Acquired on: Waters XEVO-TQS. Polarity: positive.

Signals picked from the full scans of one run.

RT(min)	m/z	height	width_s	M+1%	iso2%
6.13	234.282	7.3e6	80	-	-
6.13	359.654	7.3e6	16	-	-
6.13	361.511	7.0e6	27	-	-
6.13	82.833	6.9e6	10	-	-
6.13	279.617	6.7e6	16	-	-
6.13	361.575	6.4e6	27	-	-
6.13	148.090	6.1e6	41	-	-
6.13	83.281	6.0e6	10	-	-
6.13	147.578	6.0e6	20	-	-
6.13	128.366	5.8e6	104	-	-
6.13	128.430	5.5e6	12	-	-
6.13	73.867	5.3e6	10	-	-
6.13	184.015	5.1e6	94	-	-
6.13	148.218	5.1e6	10	-	-
6.13	150.267	5.1e6	39	-	-
6.13	73.739	4.4e6	14	-	-
6.13	163.587	4.0e6	10	-	-
6.17	230.568	3.0e7	8	-	-
6.17	361.447	1.3e7	14	-	-
6.17	361.639	8.2e6	14	-	-
6.17	360.294	7.1e6	18	-	-
6.17	147.770	6.6e6	16	-	-
6.17	359.974	6.3e6	20	-	-
6.17	360.358	6.2e6	20	-	-
6.17	359.910	5.3e6	20	-	-
6.17	360.230	4.4e6	10	-	-
6.20	230.440	3.8e7	8	-	-
6.20	230.376	3.7e7	12	-	-
6.20	230.248	3.7e7	12	-	-
6.20	230.184	3.7e7	12	-	-
6.20	230.120	3.6e7	12	-	-
6.20	230.312	3.5e7	14	-	-
6.20	230.056	3.5e7	12	-	-
6.20	229.992	3.1e7	8	-	-
6.20	230.504	3.0e7	8	-	-
6.20	229.864	2.8e7	8	-	-
6.20	229.928	2.7e7	8	-	-
6.20	229.800	2.3e7	8	-	-
6.20	229.736	1.7e7	8	-	-
6.20	279.361	1.2e7	194	-	-
6.20	453.196	1.1e7	6	-	-
6.20	236.075	9.0e6	102	-	-
6.20	358.374	8.9e6	24	-	-
6.20	453.260	8.2e6	39	-	-
6.20	453.068	8.2e6	8	-	-
6.24	343.071	4.9e7	10	-	-
6.24	342.879	4.8e7	10	-	-
6.24	343.135	4.6e7	10	-	-
6.24	343.007	4.6e7	10	-	-
6.24	342.943	4.4e7	10	-	-
6.24	342.815	4.3e7	10	-	-
6.24	342.751	4.2e7	10	-	-
6.24	343.199	4.1e7	10	-	-
6.24	342.687	4.0e7	10	-	-
6.24	342.623	3.8e7	12	-	-
6.24	342.559	3.5e7	12	-	-
6.24	343.327	3.5e7	14	-	-
6.24	343.263	3.5e7	12	-	-
6.24	344.928	3.0e7	6	-	-
6.24	344.800	2.6e7	16	-	-
6.24	344.864	2.5e7	12	-	-
6.24	345.120	2.4e7	12	-	-
6.24	343.391	2.4e7	16	-	-
6.24	344.607	2.4e7	6	-	-
6.27	524.199	5.1e7	6	-	-
6.27	568.310	4.8e7	8	-	-
6.27	524.070	4.8e7	6	-	-
6.27	524.390	4.7e7	6	-	-
6.27	524.327	4.5e7	6	-	-
6.27	524.134	4.5e7	8	-	-
6.27	524.006	4.4e7	12	-	-
6.27	524.263	4.3e7	6	-	-
6.27	524.455	3.9e7	8	-	-
6.27	326.871	2.4e7	12	-	-
6.27	327.128	2.3e7	10	-	-
6.27	327.064	2.3e7	12	-	-
6.27	327.000	2.3e7	14	-	-
6.27	326.936	2.2e7	12	-	-
6.27	327.192	2.1e7	14	-	-
6.27	326.807	2.0e7	14	-	-
6.27	326.743	1.9e7	20	-	-
6.27	326.679	1.9e7	18	-	-
6.27	326.615	1.8e7	18	-	-
6.30	469.010	8.8e7	8	-	-
6.30	832.966	8.7e7	6	-	-
6.30	468.946	8.6e7	6	-	-
6.30	833.158	8.6e7	6	-	-
6.30	699.935	8.5e7	8	-	-
6.30	513.187	8.5e7	6	-	-
6.30	789.369	8.5e7	6	-	-
6.30	513.635	8.5e7	6	-	-
6.30	447.178	8.4e7	8	-	-
6.30	447.626	8.3e7	8	-	-
6.30	745.261	8.2e7	8	-	-
6.30	468.818	8.1e7	6	-	-
6.30	743.852	8.1e7	8	-	-
6.30	655.890	8.1e7	8	-	-
6.30	744.813	8.1e7	8	-	-
6.30	833.286	8.1e7	6	-	-
6.30	655.954	8.0e7	8	-	-
6.30	700.640	8.0e7	8	-	-
6.30	745.197	8.0e7	8	-	-
6.30	745.133	8.0e7	8	-	-
6.30	491.739	7.9e7	6	-	-
6.30	831.877	7.8e7	6	-	-
6.30	656.658	7.8e7	8	-	-
6.30	513.699	7.8e7	6	-	-
6.30	656.594	7.8e7	8	-	-
6.30	700.768	7.8e7	8	-	-
6.30	833.414	7.8e7	6	-	-
6.30	789.433	7.8e7	8	-	-
6.30	745.069	7.7e7	8	-	-
6.30	833.350	7.6e7	6	-	-
6.30	447.690	7.6e7	8	-	-
6.30	490.970	7.6e7	6	-	-
6.30	490.907	7.5e7	6	-	-
6.30	513.827	7.5e7	6	-	-
6.30	491.867	7.5e7	6	-	-
6.30	700.704	7.5e7	8	-	-
6.30	491.803	7.4e7	6	-	-
6.30	699.871	7.4e7	8	-	-
6.30	446.986	7.4e7	8	-	-
6.30	491.099	7.4e7	6	-	-
6.30	447.754	7.4e7	6	-	-
6.30	535.402	7.3e7	6	-	-
6.30	447.114	7.3e7	8	-	-
6.30	491.035	7.3e7	6	-	-
6.30	513.059	7.3e7	6	-	-
6.30	513.122	7.2e7	6	-	-
6.30	656.722	7.2e7	8	-	-
6.30	700.832	7.1e7	8	-	-
6.30	612.164	7.0e7	8	-	-
6.30	513.763	7.0e7	6	-	-
6.30	512.866	6.9e7	6	-	-
6.30	535.338	6.8e7	6	-	-
6.30	612.356	6.8e7	8	-	-
6.30	612.292	6.8e7	8	-	-
6.30	612.228	6.8e7	8	-	-
6.30	447.050	6.8e7	6	-	-
6.30	535.274	6.8e7	6	-	-
6.30	745.453	6.8e7	8	-	-
6.30	833.478	6.8e7	6	-	-
6.30	535.530	6.7e7	6	-	-
6.30	490.842	6.7e7	6	-	-
6.30	535.466	6.7e7	6	-	-
6.30	700.896	6.7e7	8	-	-
6.30	469.907	6.7e7	6	-	-
6.30	789.561	6.6e7	8	-	-
6.30	491.931	6.5e7	6	-	-
6.30	745.325	6.5e7	8	-	-
6.30	512.930	6.5e7	6	-	-
6.30	656.786	6.5e7	8	-	-
6.30	447.818	6.4e7	6	-	-
6.30	612.484	6.4e7	8	-	-
6.30	789.497	6.4e7	8	-	-
6.30	833.606	6.4e7	6	-	-
6.30	612.036	6.4e7	8	-	-
6.30	700.960	6.3e7	8	-	-
6.30	833.542	6.2e7	6	-	-
6.30	612.100	6.2e7	8	-	-
6.30	612.420	6.2e7	8	-	-
6.30	701.024	6.1e7	8	-	-
6.30	745.389	6.1e7	8	-	-
6.30	787.833	6.0e7	8	-	-
6.30	656.850	5.9e7	8	-	-
6.30	656.978	5.9e7	8	-	-
6.30	745.517	5.9e7	8	-	-
6.30	789.625	5.9e7	6	-	-
6.30	469.971	5.9e7	6	-	-
6.30	655.826	5.9e7	8	-	-
6.30	535.723	5.8e7	6	-	-
6.30	657.042	5.8e7	8	-	-
6.30	656.914	5.8e7	8	-	-
6.30	701.088	5.7e7	8	-	-
6.30	612.548	5.7e7	8	-	-
6.30	490.778	5.7e7	6	-	-
6.30	491.995	5.6e7	6	-	-
6.30	611.908	5.6e7	8	-	-
6.30	833.670	5.5e7	6	-	-
6.30	701.152	5.5e7	8	-	-
6.30	699.807	5.5e7	8	-	-
6.30	446.858	5.5e7	8	-	-
6.30	513.955	5.5e7	6	-	-
6.30	535.787	5.4e7	6	-	-
6.30	745.581	5.4e7	8	-	-
6.30	535.851	5.3e7	6	-	-
6.30	701.216	5.2e7	8	-	-
6.30	513.891	5.2e7	6	-	-
6.30	701.280	5.2e7	8	-	-
6.30	612.676	5.2e7	8	-	-
6.30	470.035	5.2e7	6	-	-
6.30	611.972	5.2e7	8	-	-
6.30	535.659	5.2e7	6	-	-
6.30	789.690	5.2e7	6	-	-
6.30	745.645	5.1e7	8	-	-
6.30	535.210	5.1e7	6	-	-
6.30	535.146	5.1e7	6	-	-
6.30	535.018	5.0e7	6	-	-
6.30	514.019	5.0e7	6	-	-
6.30	611.844	5.0e7	8	-	-
6.30	833.734	4.9e7	6	-	-
6.30	657.170	4.8e7	8	-	-
6.30	492.123	4.8e7	6	-	-
6.30	657.106	4.8e7	8	-	-
6.30	701.344	4.7e7	8	-	-
6.30	568.182	4.7e7	8	-	-
6.30	568.118	4.6e7	8	-	-
6.30	568.246	4.6e7	8	-	-
6.30	568.374	4.5e7	8	-	-
6.30	612.612	4.5e7	8	-	-
6.30	657.234	4.5e7	8	-	-
6.30	657.362	4.4e7	8	-	-
6.30	534.954	4.4e7	6	-	-
6.30	514.083	4.4e7	6	-	-
6.30	701.408	4.4e7	8	-	-
6.30	612.740	4.4e7	8	-	-
6.30	567.990	4.3e7	8	-	-
6.30	568.054	4.3e7	8	-	-
6.30	568.438	4.3e7	8	-	-
6.30	701.536	4.3e7	8	-	-
6.30	657.298	4.3e7	8	-	-
6.30	612.804	4.2e7	8	-	-
6.30	535.915	4.2e7	8	-	-
6.30	701.472	4.2e7	8	-	-
6.30	557.426	4.2e7	6	-	-
6.30	492.187	4.1e7	6	-	-
6.30	657.426	4.1e7	8	-	-
6.30	568.502	4.0e7	8	-	-
6.30	657.490	3.8e7	8	-	-
6.30	789.818	3.8e7	6	-	-
6.30	612.868	3.8e7	8	-	-
6.30	567.926	3.7e7	8	-	-
6.30	567.862	3.7e7	8	-	-
6.30	701.600	3.5e7	8	-	-
6.30	612.932	3.5e7	8	-	-
6.30	568.566	3.3e7	8	-	-
6.30	612.996	3.2e7	8	-	-
6.30	611.780	3.2e7	8	-	-
6.30	568.630	3.2e7	8	-	-
6.30	557.810	3.1e7	8	-	-
6.30	613.060	3.1e7	10	-	-
6.30	701.664	3.0e7	10	-	-
6.30	613.124	2.8e7	8	-	-
6.30	568.758	2.7e7	8	-	-
6.30	568.694	2.6e7	8	-	-
6.30	568.822	2.5e7	8	-	-
6.30	613.188	2.5e7	8	-	-
6.30	568.886	2.3e7	8	-	-
6.30	568.950	2.3e7	8	-	-
6.30	569.014	2.2e7	8	-	-
6.34	233.834	1.1e7	120	-	-
6.41	147.001	8.8e7	82	-	-
6.41	144.440	8.3e7	82	-	-
6.41	59.137	5.1e7	14	-	-
6.41	59.201	4.9e7	14	-	-
6.41	58.753	4.7e7	14	-	-
6.41	146.361	2.3e7	10	-	-
6.41	59.906	1.8e7	10	-	-
6.41	55.743	1.7e7	10	-	-
6.41	59.521	9.3e6	10	-	-
6.41	233.898	9.1e6	12	-	-
6.41	235.947	8.9e6	10	-	-
6.44	146.745	8.6e7	63	-	-
6.44	147.194	8.4e7	65	-	-
6.44	147.258	7.7e7	61	-	-
6.44	147.322	7.5e7	16	-	-
6.44	146.553	7.3e7	59	-	-
6.44	59.009	5.7e7	14	-	-
6.44	58.881	5.0e7	14	-	-
6.44	58.689	5.0e7	14	-	-
6.44	59.329	4.5e7	12	-	-
6.44	59.265	4.3e7	14	-	-
6.44	58.625	3.9e7	14	-	-
6.44	58.561	3.1e7	12	-	-
6.44	59.842	1.8e7	12	-	-
6.44	59.970	1.8e7	12	-	-
6.44	58.497	1.8e7	14	-	-
6.44	146.105	1.7e7	10	-	-
6.44	60.226	1.7e7	12	-	-
6.44	60.162	1.6e7	14	-	-
6.44	56.319	1.5e7	10	-	-
6.44	59.778	1.5e7	12	-	-
6.44	59.713	1.4e7	14	-	-
6.44	59.457	1.4e7	10	-	-
6.44	146.169	1.4e7	10	-	-
6.44	145.657	1.4e7	10	-	-
6.44	145.913	1.3e7	10	-	-
6.44	58.433	1.2e7	10	-	-
6.44	181.005	1.0e7	10	-	-
6.44	83.089	9.5e6	8	-	-
6.44	233.770	8.8e6	10	-	-
6.44	234.154	8.7e6	8	-	-
6.44	343.455	8.7e6	8	-	-
6.44	83.153	8.4e6	10	-	-
6.44	181.325	8.3e6	10	-	-
6.47	59.073	5.5e7	14	-	-
6.47	58.817	5.2e7	14	-	-
6.47	58.945	5.0e7	16	-	-
6.47	146.425	3.6e7	65	-	-
6.47	59.393	3.2e7	12	-	-
6.47	144.312	2.1e7	10	-	-
6.47	146.233	1.6e7	10	-	-
6.47	55.679	1.6e7	16	-	-
6.47	55.615	1.6e7	14	-	-
6.47	60.290	1.5e7	10	-	-
6.47	144.248	1.4e7	10	-	-
6.47	145.593	1.3e7	10	-	-
6.47	145.785	1.2e7	12	-	-
6.47	60.354	1.2e7	10	-	-
6.47	56.383	1.0e7	8	-	-
6.47	82.961	7.2e6	8	-	-
6.47	235.755	6.7e6	10	-	-
6.47	233.642	6.4e6	8	-	-
6.51	145.465	6.4e7	14	-	-
6.51	147.386	5.1e7	16	-	-
6.51	147.450	3.1e7	18	-	-
6.51	145.529	2.9e7	10	-	-
6.51	145.721	1.4e7	10	-	-
6.51	145.849	1.4e7	10	-	-
6.51	180.813	1.2e7	12	-	-
6.51	181.069	1.1e7	12	-	-
6.51	279.489	1.1e7	29	-	-
6.51	219.619	1.1e7	12	-	-
6.51	144.184	9.3e6	10	-	-
6.51	227.367	8.5e6	29	-	-
6.51	181.389	8.4e6	8	-	-
6.51	161.730	8.2e6	8	-	-
6.51	219.683	7.4e6	10	-	-
6.51	234.218	7.4e6	8	-	-
6.51	235.627	7.4e6	10	-	-
6.54	173.129	8.1e6	10	-	-
6.54	227.431	8.1e6	27	-	-
6.58	279.297	1.2e7	33	-	-
6.58	279.361	1.1e7	33	-	-
6.58	278.657	9.2e6	29	-	-
6.58	453.388	5.4e6	12	-	-
6.61	115.494	7.2e7	6	-	-
6.61	87.892	5.0e7	6	-	-
6.61	87.956	4.9e7	6	-	-
6.61	148.154	4.6e7	10	-	-
6.61	88.020	4.6e7	6	-	-
6.61	147.834	4.6e7	10	-	-
6.61	147.962	4.5e7	10	-	-
6.61	148.090	4.5e7	8	-	-
6.61	147.898	4.4e7	10	-	-
6.61	148.026	4.3e7	10	-	-
6.61	147.770	4.2e7	6	-	-
6.61	147.706	3.9e7	10	-	-
6.61	87.700	3.8e7	6	-	-
6.61	148.218	3.7e7	10	-	-
6.61	147.642	2.9e7	14	-	-
6.61	147.514	2.6e7	18	-	-
6.61	147.578	2.5e7	10	-	-
6.61	278.721	1.1e7	29	-	-
6.61	787.833	5.8e6	14	-	-
6.64	655.954	8.6e7	20	-	-
6.64	657.682	8.5e7	22	-	-
6.64	656.338	8.2e7	14	-	-
6.64	655.890	8.1e7	22	-	-
6.64	657.747	8.0e7	20	-	-
6.64	656.018	7.3e7	16	-	-
6.64	657.811	7.2e7	20	-	-
6.64	656.082	7.0e7	18	-	-
6.64	658.579	6.9e7	18	-	-
6.64	658.963	6.6e7	14	-	-
6.64	657.874	6.6e7	18	-	-
6.64	658.835	6.6e7	16	-	-
6.64	656.274	6.6e7	18	-	-
6.64	656.146	6.5e7	20	-	-
6.64	658.899	6.5e7	14	-	-
6.64	658.707	6.4e7	18	-	-
6.64	658.643	6.4e7	20	-	-
6.64	657.939	6.2e7	16	-	-
6.64	658.771	6.2e7	16	-	-
6.64	659.027	6.1e7	12	-	-
6.64	658.067	5.9e7	12	-	-
6.64	658.003	5.9e7	14	-	-
6.64	658.451	5.7e7	14	-	-
6.64	658.515	5.7e7	18	-	-
6.64	659.091	5.6e7	16	-	-
6.64	659.155	5.5e7	18	-	-
6.64	658.131	5.3e7	16	-	-
6.64	658.387	5.1e7	14	-	-
6.64	659.219	5.0e7	18	-	-
6.64	654.353	5.0e7	14	-	-
6.64	658.195	4.8e7	14	-	-
6.64	658.259	4.7e7	18	-	-
6.64	659.283	4.6e7	14	-	-
6.64	658.323	4.2e7	18	-	-
6.64	659.347	4.1e7	14	-	-
6.64	659.667	3.3e7	20	-	-
6.64	659.603	3.2e7	18	-	-
6.64	659.411	3.2e7	18	-	-
6.64	659.539	3.1e7	20	-	-
6.64	659.731	2.6e7	18	-	-
6.64	659.795	2.3e7	20	-	-
6.64	659.923	2.1e7	12	-	-
6.64	659.859	2.1e7	16	-	-
6.64	659.987	1.7e7	14	-	-
6.64	660.179	1.7e7	14	-	-
